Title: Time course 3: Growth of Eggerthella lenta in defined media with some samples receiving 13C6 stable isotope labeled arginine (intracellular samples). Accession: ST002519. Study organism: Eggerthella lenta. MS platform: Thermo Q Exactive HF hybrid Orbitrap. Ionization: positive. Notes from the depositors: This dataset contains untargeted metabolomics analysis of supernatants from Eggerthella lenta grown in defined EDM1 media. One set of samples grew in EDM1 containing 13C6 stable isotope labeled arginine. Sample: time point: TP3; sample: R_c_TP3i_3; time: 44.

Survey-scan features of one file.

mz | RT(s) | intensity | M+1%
124.1123 | 73 | 4.9e5 | -
126.1279 | 73 | 4.7e5 | -
99.0918 | 73 | 4.1e5 | -
154.1592 | 73 | 3.7e5 | -
127.1231 | 73 | 3.3e5 | -
83.0604 | 73 | 3.2e5 | -
160.9646 | 73 | 3.2e5 | -
213.1968 | 73 | 3.2e5 | -
171.1857 | 73 | 3.2e5 | -
112.0758 | 73 | 3.0e5 | -
115.1231 | 73 | 2.8e5 | -
211.1806 | 73 | 2.6e5 | -
178.1594 | 73 | 2.5e5 | -
128.1184 | 73 | 2.4e5 | -
181.1701 | 73 | 2.4e5 | -
99.0137 | 73 | 2.4e5 | -
266.2593 | 73 | 2.3e5 | -
184.1811 | 73 | 2.1e5 | -
97.0762 | 73 | 2.0e5 | -
85.0761 | 73 | 1.9e5 | -
174.9534 | 73 | 1.9e5 | -
165.1389 | 73 | 1.7e5 | -
505.7496 | 73 | 1.7e5 | -
77.9988 | 73 | 1.6e5 | -
407.8244 | 73 | 1.6e5 | -
258.8863 | 73 | 1.5e5 | -
223.2168 | 73 | 1.4e5 | -
126.9676 | 73 | 1.4e5 | -
101.1074 | 73 | 1.4e5 | -
235.9135 | 73 | 1.3e5 | -
462.7274 | 73 | 1.3e5 | -
400.8222 | 73 | 1.2e5 | -
103.1312 | 73 | 1.2e5 | -
437.7962 | 73 | 1.2e5 | -
247.2169 | 73 | 1.1e5 | -
116.9518 | 73 | 1.1e5 | -
363.7899 | 73 | 1.1e5 | -
182.9691 | 73 | 1.0e5 | -
104.9590 | 73 | 1.0e5 | -
74.1082 | 73 | 9.5e4 | -
